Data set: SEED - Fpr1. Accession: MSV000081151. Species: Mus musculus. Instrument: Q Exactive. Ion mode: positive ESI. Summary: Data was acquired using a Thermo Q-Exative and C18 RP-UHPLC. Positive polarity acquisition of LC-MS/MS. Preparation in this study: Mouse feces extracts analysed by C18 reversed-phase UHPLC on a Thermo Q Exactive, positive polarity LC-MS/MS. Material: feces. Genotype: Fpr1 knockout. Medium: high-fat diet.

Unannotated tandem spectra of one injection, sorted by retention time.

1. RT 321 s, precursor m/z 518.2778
m/z 225.0917 (I 5)
m/z 395.2271 (I 6)
m/z 413.2364 (I 57)
m/z 414.2450 (I 4)
m/z 431.2461 (I 100)
m/z 431.3024 (I 4)
m/z 432.2499 (I 4)
m/z 449.2560 (I 35)
m/z 467.2682 (I 5)
m/z 495.2646 (I 4)

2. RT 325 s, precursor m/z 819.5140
m/z 429.2398 (I 100)
m/z 430.2429 (I 12)
m/z 447.2412 (I 11)
m/z 465.2509 (I 4)

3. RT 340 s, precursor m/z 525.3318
m/z 166.0864 (I 26)
m/z 217.1588 (I 11)
m/z 235.1691 (I 9)
m/z 291.1701 (I 12)
m/z 400.2479 (I 100)
m/z 401.2520 (I 13)

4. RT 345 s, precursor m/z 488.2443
m/z 407.1681 (I 5)
m/z 409.1824 (I 14)
m/z 411.1981 (I 100)
m/z 412.2005 (I 13)
m/z 427.1922 (I 12)
m/z 429.2086 (I 81)
m/z 430.2110 (I 12)
m/z 446.2051 (I 8)
m/z 447.2157 (I 13)
m/z 452.2249 (I 5)
m/z 465.2215 (I 6)

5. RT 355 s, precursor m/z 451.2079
m/z 79.0543 (I 6)
m/z 80.9475 (I 7)
m/z 84.9888 (I 5)
m/z 90.9762 (I 10)
m/z 94.0213 (I 6)
m/z 109.1018 (I 6)
m/z 245.8646 (I 7)
m/z 344.2838 (I 6)
m/z 451.2088 (I 100)

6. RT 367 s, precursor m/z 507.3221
m/z 81.0699 (I 4)
m/z 383.2457 (I 100)
m/z 384.2487 (I 20)
m/z 507.3223 (I 40)

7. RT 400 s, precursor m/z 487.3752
m/z 58.9032 (I 4)
m/z 80.9479 (I 20)
m/z 128.1649 (I 6)
m/z 252.0704 (I 6)
m/z 487.3785 (I 100)

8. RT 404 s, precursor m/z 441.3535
m/z 59.0497 (I 6)
m/z 87.0440 (I 7)
m/z 89.0598 (I 8)
m/z 90.9769 (I 15)
m/z 95.0491 (I 12)
m/z 95.0859 (I 10)
m/z 97.1003 (I 6)
m/z 125.0926 (I 5)
m/z 158.9640 (I 8)
m/z 235.8356 (I 6)
m/z 441.3540 (I 100)

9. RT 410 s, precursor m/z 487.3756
m/z 90.9766 (I 4)
m/z 97.0239 (I 3)
m/z 231.1062 (I 3)
m/z 321.2739 (I 4)
m/z 419.2527 (I 39)
m/z 447.2167 (I 5)
m/z 458.5286 (I 3)
m/z 487.3731 (I 100)

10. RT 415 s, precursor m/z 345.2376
m/z 89.0599 (I 8)
m/z 90.9768 (I 53)
m/z 109.1007 (I 8)
m/z 221.9484 (I 7)
m/z 345.2379 (I 100)

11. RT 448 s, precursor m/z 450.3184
m/z 80.9481 (I 9)
m/z 90.9767 (I 13)
m/z 130.1726 (I 6)
m/z 150.0673 (I 7)
m/z 151.0752 (I 96)
m/z 152.0792 (I 30)
m/z 153.0550 (I 10)
m/z 191.1068 (I 11)
m/z 236.9104 (I 7)
m/z 324.3841 (I 7)
m/z 358.3083 (I 6)
m/z 360.3235 (I 49)
m/z 432.7128 (I 7)
m/z 450.3187 (I 100)

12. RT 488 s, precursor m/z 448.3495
m/z 90.9765 (I 5)
m/z 151.0754 (I 100)
m/z 152.0788 (I 16)
m/z 177.0907 (I 6)
m/z 191.1066 (I 43)
m/z 192.1098 (I 13)
m/z 205.1224 (I 11)
m/z 429.3340 (I 5)

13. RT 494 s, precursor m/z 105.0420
m/z 58.0655 (I 18)
m/z 58.9857 (I 4)
m/z 60.0447 (I 5)
m/z 62.9294 (I 10)
m/z 64.0161 (I 100)
m/z 64.9277 (I 18)
m/z 95.0489 (I 5)

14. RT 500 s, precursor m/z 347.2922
m/z 64.9779 (I 6)
m/z 80.9477 (I 7)
m/z 82.9448 (I 7)
m/z 90.9765 (I 55)
m/z 140.0685 (I 9)
m/z 184.8895 (I 17)
m/z 347.2918 (I 100)

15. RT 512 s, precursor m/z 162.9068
m/z 105.0335 (I 100)

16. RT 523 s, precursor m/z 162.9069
m/z 90.9765 (I 100)
m/z 92.9780 (I 18)
m/z 102.8979 (I 18)
m/z 105.0335 (I 97)
m/z 113.9636 (I 25)
m/z 116.0706 (I 28)
m/z 162.9071 (I 35)

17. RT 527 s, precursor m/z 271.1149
m/z 90.9769 (I 5)
m/z 135.0027 (I 8)
m/z 184.8891 (I 74)
m/z 225.1095 (I 4)
m/z 271.1154 (I 100)

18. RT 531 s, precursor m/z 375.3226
m/z 57.0879 (I 4)
m/z 80.9479 (I 26)
m/z 90.9766 (I 56)
m/z 140.0683 (I 8)
m/z 147.9822 (I 6)
m/z 169.1624 (I 5)
m/z 184.8888 (I 11)
m/z 188.9126 (I 6)
m/z 347.0625 (I 7)
m/z 375.3232 (I 100)

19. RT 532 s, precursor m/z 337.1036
m/z 80.9481 (I 6)
m/z 90.9763 (I 13)
m/z 184.8889 (I 100)
m/z 200.8634 (I 4)
m/z 252.8766 (I 5)
m/z 337.1042 (I 35)

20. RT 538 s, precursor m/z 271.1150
m/z 52.0763 (I 3)
m/z 124.0869 (I 4)
m/z 135.0029 (I 16)
m/z 162.9976 (I 5)
m/z 184.8889 (I 64)
m/z 185.8902 (I 3)
m/z 194.9912 (I 3)
m/z 230.1401 (I 7)
m/z 271.1149 (I 100)

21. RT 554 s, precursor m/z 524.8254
m/z 62.0250 (I 6)
m/z 62.9941 (I 6)
m/z 162.9975 (I 11)
m/z 184.8885 (I 100)
m/z 252.8757 (I 72)
m/z 320.8627 (I 48)
m/z 435.2408 (I 7)

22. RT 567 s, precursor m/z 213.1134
m/z 86.0598 (I 3)
m/z 88.0756 (I 9)
m/z 119.0604 (I 3)
m/z 129.0478 (I 5)
m/z 130.0866 (I 4)
m/z 145.0427 (I 10)
m/z 195.1308 (I 3)
m/z 213.1132 (I 100)

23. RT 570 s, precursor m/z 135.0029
m/z 64.9276 (I 65)
m/z 89.9200 (I 27)
m/z 90.9998 (I 27)
m/z 94.0649 (I 95)
m/z 109.0760 (I 36)
m/z 123.9641 (I 100)
